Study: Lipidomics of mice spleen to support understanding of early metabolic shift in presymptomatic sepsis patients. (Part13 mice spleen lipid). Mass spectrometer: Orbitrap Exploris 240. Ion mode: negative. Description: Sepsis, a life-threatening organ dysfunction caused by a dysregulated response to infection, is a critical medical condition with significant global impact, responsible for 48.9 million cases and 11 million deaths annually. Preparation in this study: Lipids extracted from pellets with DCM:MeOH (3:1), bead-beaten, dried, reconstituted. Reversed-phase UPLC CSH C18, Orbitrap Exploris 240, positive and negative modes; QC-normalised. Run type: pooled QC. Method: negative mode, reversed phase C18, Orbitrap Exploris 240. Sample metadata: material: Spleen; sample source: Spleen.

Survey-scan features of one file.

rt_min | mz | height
1.06 | 389.076 | 1.3e8
1.06 | 435.082 | 7.4e7
1.06 | 832.070 | 2.2e7
1.06 | 505.045 | 1.8e7
1.06 | 425.053 | 7.7e6
1.06 | 803.117 | 5.3e6
1.06 | 202.079 | 5.2e6
1.06 | 868.047 | 4.0e6
1.07 | 830.090 | 7.9e6
1.08 | 373.045 | 9.4e6
1.08 | 564.330 | 5.6e6
1.10 | 828.113 | 8.5e6
1.10 | 500.278 | 5.0e6
1.11 | 503.066 | 2.8e7
1.11 | 532.019 | 1.1e7
1.11 | 419.050 | 3.4e6
1.12 | 521.991 | 1.3e7
1.12 | 511.962 | 4.6e6
1.35 | 533.058 | 1.3e7
1.35 | 551.983 | 7.4e6
1.35 | 980.108 | 5.6e6
1.35 | 562.012 | 4.5e6
1.35 | 499.072 | 4.4e6
1.35 | 587.960 | 4.0e6
1.35 | 579.063 | 3.8e6
1.36 | 540.330 | 6.8e6
1.36 | 532.019 | 3.4e6
1.37 | 503.066 | 1.0e7
1.37 | 521.991 | 5.5e6
1.38 | 563.033 | 9.2e6
1.38 | 581.957 | 6.0e6
1.38 | 591.986 | 3.6e6
1.40 | 447.064 | 1.2e7
1.40 | 225.008 | 1.0e7
1.40 | 297.047 | 9.8e6
1.41 | 578.086 | 1.5e7
1.41 | 606.038 | 8.2e6
1.42 | 976.150 | 1.0e7
1.42 | 202.079 | 5.1e6
1.43 | 373.045 | 8.3e7
1.43 | 223.028 | 6.1e7
1.43 | 239.060 | 5.3e7
1.43 | 463.095 | 1.7e7
1.43 | 509.100 | 8.4e6
1.43 | 224.027 | 8.3e6
1.43 | 240.059 | 7.0e6
1.43 | 579.063 | 6.5e6
1.43 | 225.025 | 6.0e6
1.43 | 241.056 | 5.6e6
1.43 | 980.133 | 4.0e6
1.46 | 577.085 | 3.4e7
1.48 | 585.981 | 6.8e6
1.49 | 596.009 | 1.1e7
1.58 | 449.043 | 3.4e6
1.59 | 655.061 | 4.5e6
1.69 | 567.088 | 4.8e6
1.69 | 683.057 | 4.5e6
1.81 | 502.027 | 1.9e7
1.81 | 491.998 | 1.1e7
1.81 | 473.074 | 1.1e7
1.81 | 606.038 | 8.9e6
1.81 | 596.009 | 7.1e6
1.81 | 206.973 | 5.2e6
1.81 | 516.079 | 3.4e6
1.83 | 607.077 | 4.4e6
1.83 | 626.002 | 3.9e6
1.88 | 655.976 | 3.6e6
1.89 | 637.053 | 3.6e6
1.93 | 568.362 | 3.3e6
1.99 | 651.103 | 2.8e7
1.99 | 659.999 | 6.7e6
1.99 | 299.026 | 6.2e6
1.99 | 1162.162 | 4.5e6
1.99 | 371.066 | 4.3e6
2.00 | 1125.188 | 8.8e6
2.00 | 1160.164 | 3.4e6
2.01 | 239.060 | 2.0e8
2.01 | 223.028 | 1.2e8
2.01 | 313.078 | 9.0e7
2.01 | 581.140 | 3.6e7
2.01 | 240.059 | 2.6e7
2.01 | 241.056 | 2.2e7
2.01 | 224.027 | 1.4e7
2.01 | 297.047 | 1.2e7
2.01 | 225.025 | 1.1e7
2.01 | 202.079 | 4.4e6
2.01 | 1141.239 | 3.4e6
2.04 | 480.309 | 3.5e6
2.05 | 1124.187 | 8.1e6
2.05 | 571.111 | 3.5e6
2.06 | 680.057 | 5.9e6
2.07 | 523.062 | 7.4e6
2.09 | 670.028 | 8.4e6
2.15 | 671.099 | 4.1e6
2.17 | 371.066 | 8.3e6
2.17 | 595.101 | 6.4e6
2.17 | 445.238 | 5.0e6
2.19 | 667.533 | 2.1e7
2.19 | 666.536 | 4.7e6
2.23 | 567.088 | 1.4e8
2.23 | 521.082 | 4.1e7
2.23 | 454.134 | 5.6e6
2.24 | 507.121 | 8.3e6
2.24 | 635.075 | 7.9e6
2.24 | 557.059 | 7.5e6
2.24 | 299.026 | 6.3e6
2.24 | 1043.172 | 4.0e6
2.24 | 666.005 | 3.5e6
2.25 | 655.976 | 3.7e6
2.26 | 637.050 | 4.2e6
2.27 | 671.099 | 2.6e7
2.29 | 651.105 | 4.0e6
2.30 | 447.064 | 1.1e7
2.30 | 653.080 | 4.6e6
2.30 | 672.005 | 3.5e6
2.34 | 575.109 | 4.3e6
2.35 | 596.009 | 9.9e6
2.35 | 977.150 | 7.8e6
2.35 | 976.149 | 7.7e6
2.35 | 589.975 | 3.9e6
2.36 | 461.116 | 1.1e9
2.36 | 507.121 | 5.2e8
2.36 | 577.085 | 2.8e7
2.36 | 465.111 | 2.5e7
2.36 | 202.079 | 1.8e7
2.36 | 923.238 | 1.7e7
2.36 | 585.980 | 1.3e7
2.36 | 389.076 | 9.9e6
2.36 | 203.087 | 5.5e6
2.36 | 417.071 | 4.8e6
2.36 | 371.065 | 4.1e6
2.38 | 497.093 | 1.8e7
2.43 | 671.099 | 2.6e7
2.43 | 717.105 | 1.4e7
2.45 | 623.090 | 8.0e6
2.46 | 651.103 | 4.9e6
2.47 | 670.028 | 3.4e6
2.60 | 607.059 | 4.3e6
2.69 | 671.099 | 3.3e6
2.81 | 651.104 | 4.7e6
2.81 | 670.028 | 4.6e6
2.89 | 734.018 | 6.1e6
2.89 | 746.045 | 4.7e6
2.89 | 745.048 | 4.1e6
2.90 | 725.122 | 2.0e7
2.93 | 655.159 | 1.7e8
2.93 | 298.047 | 6.3e6
2.93 | 728.121 | 3.7e6
2.93 | 225.025 | 3.4e6
2.94 | 313.078 | 3.4e8
2.94 | 239.060 | 5.9e7
2.94 | 223.028 | 3.3e7
2.94 | 297.047 | 3.2e7
2.94 | 387.097 | 2.4e7
2.94 | 202.079 | 8.8e6
2.94 | 240.058 | 7.9e6
2.94 | 241.056 | 6.6e6
2.94 | 681.156 | 5.2e6
2.94 | 299.043 | 4.9e6
2.94 | 224.027 | 4.7e6
2.95 | 645.130 | 7.3e6
2.95 | 1310.200 | 4.7e6
2.95 | 1289.277 | 3.6e6
2.96 | 1272.225 | 4.8e6
2.98 | 745.117 | 5.8e6
3.01 | 744.047 | 6.1e6
3.01 | 754.075 | 4.1e6
3.03 | 595.101 | 2.0e7
3.14 | 595.101 | 1.1e7
3.14 | 745.118 | 7.5e6
3.14 | 655.068 | 4.3e6
3.14 | 297.047 | 4.0e6
3.17 | 723.595 | 1.9e7
3.17 | 722.598 | 4.2e6
3.18 | 671.099 | 3.0e7
3.20 | 641.107 | 4.0e7
3.20 | 373.045 | 1.1e7
3.20 | 597.079 | 3.4e6
3.21 | 482.166 | 3.5e6
3.24 | 725.124 | 1.0e7
3.24 | 700.020 | 4.6e6
3.25 | 521.082 | 1.2e8
3.25 | 611.133 | 3.8e7
3.25 | 581.140 | 3.1e7
3.25 | 657.137 | 1.3e7
3.25 | 647.109 | 1.1e7
3.25 | 1224.272 | 6.1e6
3.25 | 1223.272 | 4.9e6
3.25 | 567.088 | 4.8e6
3.25 | 681.096 | 4.5e6
3.25 | 737.993 | 3.3e6
3.27 | 202.079 | 6.6e6
3.28 | 445.084 | 3.8e8
3.28 | 535.135 | 3.7e7
3.28 | 571.111 | 1.0e7
3.28 | 449.079 | 8.7e6
3.28 | 1124.187 | 3.4e6
3.29 | 651.103 | 2.1e7
3.30 | 670.028 | 1.5e7
3.30 | 680.057 | 7.8e6
3.30 | 659.999 | 7.0e6
3.34 | 731.066 | 4.3e6
3.36 | 717.105 | 7.4e6
3.36 | 671.099 | 4.7e6
3.46 | 657.138 | 1.7e7
3.46 | 725.125 | 1.4e7
3.46 | 674.128 | 6.5e6
3.46 | 202.079 | 5.7e6
3.47 | 521.082 | 2.7e8
3.47 | 611.133 | 7.9e7
3.47 | 671.099 | 3.1e7
3.47 | 567.088 | 1.6e7
3.47 | 647.109 | 1.3e7
3.47 | 1276.184 | 9.6e6
3.47 | 593.122 | 5.9e6
3.47 | 717.105 | 4.4e6
3.48 | 727.097 | 1.4e7
3.49 | 746.025 | 1.0e7
3.49 | 735.997 | 9.4e6
3.49 | 756.054 | 5.2e6
3.49 | 739.992 | 4.1e6
3.54 | 707.076 | 4.6e6
3.54 | 741.062 | 4.4e6
3.54 | 785.092 | 3.6e6
3.54 | 759.987 | 3.3e6
3.58 | 681.078 | 4.8e6
3.74 | 809.037 | 3.9e6
3.75 | 719.149 | 1.4e7
3.75 | 1458.239 | 6.8e6
3.75 | 1422.262 | 6.1e6
3.75 | 810.034 | 6.1e6
3.75 | 1437.315 | 4.9e6
3.75 | 1456.240 | 4.5e6
3.75 | 1420.263 | 4.5e6
3.76 | 729.178 | 4.2e8
3.76 | 313.078 | 2.4e8
3.76 | 239.060 | 1.7e8
3.76 | 387.097 | 9.2e7
3.76 | 223.028 | 6.9e7
3.76 | 240.059 | 2.0e7
3.76 | 297.047 | 2.0e7
3.76 | 241.056 | 1.6e7
3.76 | 755.174 | 9.6e6
3.76 | 224.027 | 8.4e6
3.76 | 225.025 | 7.7e6
3.76 | 298.046 | 3.7e6
3.77 | 202.079 | 1.1e7
3.77 | 808.037 | 5.8e6
3.77 | 203.087 | 3.8e6
3.77 | 812.032 | 3.4e6
3.78 | 1421.264 | 6.1e6
3.78 | 1423.262 | 5.1e6
3.78 | 811.035 | 3.5e6
3.79 | 799.141 | 1.3e7
3.79 | 447.064 | 6.9e6
3.80 | 519.103 | 4.6e7
3.80 | 357.013 | 4.4e6
3.81 | 669.120 | 1.1e7
3.85 | 818.065 | 4.6e6
3.89 | 595.101 | 2.2e7
3.90 | 774.039 | 4.9e6
3.90 | 755.115 | 4.3e6
3.90 | 784.068 | 3.5e6
3.96 | 715.126 | 1.0e7
4.04 | 671.099 | 5.9e6
4.05 | 595.101 | 8.7e7
4.05 | 641.107 | 6.2e6
4.05 | 731.066 | 5.5e6
4.05 | 803.104 | 5.1e6
4.05 | 505.051 | 4.8e6
4.05 | 784.068 | 3.9e6
4.06 | 721.127 | 6.8e6
4.07 | 774.039 | 3.8e6
4.13 | 818.065 | 6.6e6
4.13 | 655.159 | 5.5e6
4.13 | 808.036 | 4.3e6
4.14 | 223.028 | 8.8e6
4.14 | 297.047 | 5.2e6
4.14 | 431.032 | 3.5e6
4.16 | 745.118 | 4.8e6
4.18 | 739.156 | 8.4e6
4.18 | 519.103 | 4.4e6
4.18 | 758.080 | 3.7e6
4.19 | 748.051 | 4.3e6
4.19 | 803.104 | 4.0e6
4.27 | 810.035 | 3.9e6
4.27 | 808.037 | 3.5e6
4.28 | 799.141 | 5.3e6
4.28 | 818.066 | 4.0e6
4.40 | 905.113 | 4.3e6
4.40 | 914.009 | 4.3e6
4.42 | 743.139 | 1.5e8
4.42 | 803.105 | 1.0e7
4.42 | 789.144 | 4.7e6
4.42 | 860.065 | 4.4e6
4.43 | 671.099 | 5.4e7
4.43 | 850.037 | 6.7e6
4.43 | 831.113 | 5.4e6
4.43 | 202.079 | 3.8e6
4.46 | 1187.250 | 5.7e6
4.46 | 1097.201 | 4.9e6
4.47 | 755.096 | 1.1e7
4.47 | 774.021 | 4.8e6
4.47 | 953.122 | 4.3e6
4.47 | 639.127 | 3.5e6
4.48 | 763.992 | 5.8e6
4.74 | 873.159 | 1.1e7
4.75 | 731.066 | 3.7e6
4.76 | 884.053 | 5.7e6
4.77 | 241.056 | 5.0e7
4.77 | 224.027 | 2.1e7
4.77 | 882.055 | 4.9e6
4.78 | 803.197 | 5.7e8
4.78 | 239.060 | 5.1e8
4.78 | 223.028 | 1.8e8
4.78 | 313.078 | 9.1e7
4.78 | 240.059 | 7.0e7
4.78 | 387.097 | 4.8e7
4.78 | 225.025 | 1.9e7
4.78 | 793.168 | 1.7e7
4.78 | 202.079 | 1.3e7
4.78 | 829.193 | 9.9e6
4.78 | 297.047 | 8.1e6
4.79 | 203.087 | 3.5e6
4.88 | 892.084 | 4.3e6
4.94 | 789.144 | 1.5e8
4.94 | 671.099 | 9.8e7
4.94 | 743.139 | 9.0e7
4.95 | 905.113 | 6.8e6
4.95 | 779.116 | 3.6e6
4.96 | 916.006 | 4.7e6
4.96 | 914.009 | 3.8e6
5.14 | 953.121 | 4.0e6
5.16 | 563.130 | 1.1e7
5.19 | 789.144 | 1.3e7
5.19 | 695.130 | 7.0e6
5.19 | 714.054 | 6.7e6
5.19 | 671.099 | 5.7e6
5.19 | 724.083 | 5.3e6
5.19 | 704.026 | 3.4e6
5.30 | 880.030 | 1.1e7
5.31 | 743.140 | 4.1e8
5.31 | 779.115 | 1.8e7
5.31 | 870.001 | 1.4e7
5.31 | 868.003 | 1.3e7
5.31 | 861.105 | 6.5e6
5.31 | 888.061 | 4.0e6
5.31 | 653.087 | 3.3e6
5.32 | 789.144 | 1.1e7
5.32 | 202.079 | 7.6e6
5.33 | 878.032 | 1.3e7
5.33 | 806.134 | 1.2e7
5.34 | 857.131 | 1.1e7
5.34 | 859.111 | 1.0e7
5.34 | 882.026 | 4.0e6
5.42 | 832.099 | 5.4e6
5.42 | 842.128 | 3.7e6
5.43 | 822.070 | 4.9e6
5.44 | 893.155 | 3.9e7
5.44 | 803.105 | 1.1e7
5.44 | 813.174 | 9.0e6
5.44 | 223.028 | 4.1e6
5.56 | 857.518 | 3.6e6
5.56 | 789.144 | 3.6e6
5.57 | 743.139 | 7.9e7
5.57 | 878.032 | 1.5e7
5.57 | 859.105 | 1.1e7
5.57 | 870.001 | 1.0e7
5.57 | 868.003 | 9.5e6
5.57 | 888.061 | 7.0e6
5.57 | 857.132 | 5.2e6
5.57 | 806.136 | 4.2e6
5.58 | 779.115 | 6.4e6
5.68 | 1028.049 | 5.1e6
5.68 | 1020.018 | 3.8e6
5.69 | 893.155 | 1.7e7
5.69 | 895.154 | 1.3e7
5.69 | 1009.126 | 4.3e6
5.77 | 743.139 | 1.1e7
5.77 | 789.144 | 4.8e6
5.77 | 829.115 | 3.7e6
5.78 | 863.163 | 5.0e6
5.86 | 893.155 | 4.0e7
5.86 | 803.105 | 1.5e7
5.86 | 1028.049 | 7.4e6
5.86 | 1009.126 | 6.4e6
5.86 | 1020.018 | 5.9e6
5.86 | 1018.020 | 4.5e6
5.86 | 931.130 | 4.0e6
5.86 | 1007.148 | 3.9e6
5.86 | 929.132 | 3.6e6
5.86 | 1038.078 | 3.4e6
5.91 | 769.148 | 4.3e6
5.95 | 939.161 | 3.5e6
6.00 | 789.144 | 6.6e7
6.00 | 743.139 | 6.3e7
6.00 | 779.115 | 1.4e7
6.00 | 806.135 | 5.5e6
6.00 | 1487.285 | 4.4e6
6.01 | 859.107 | 1.0e7
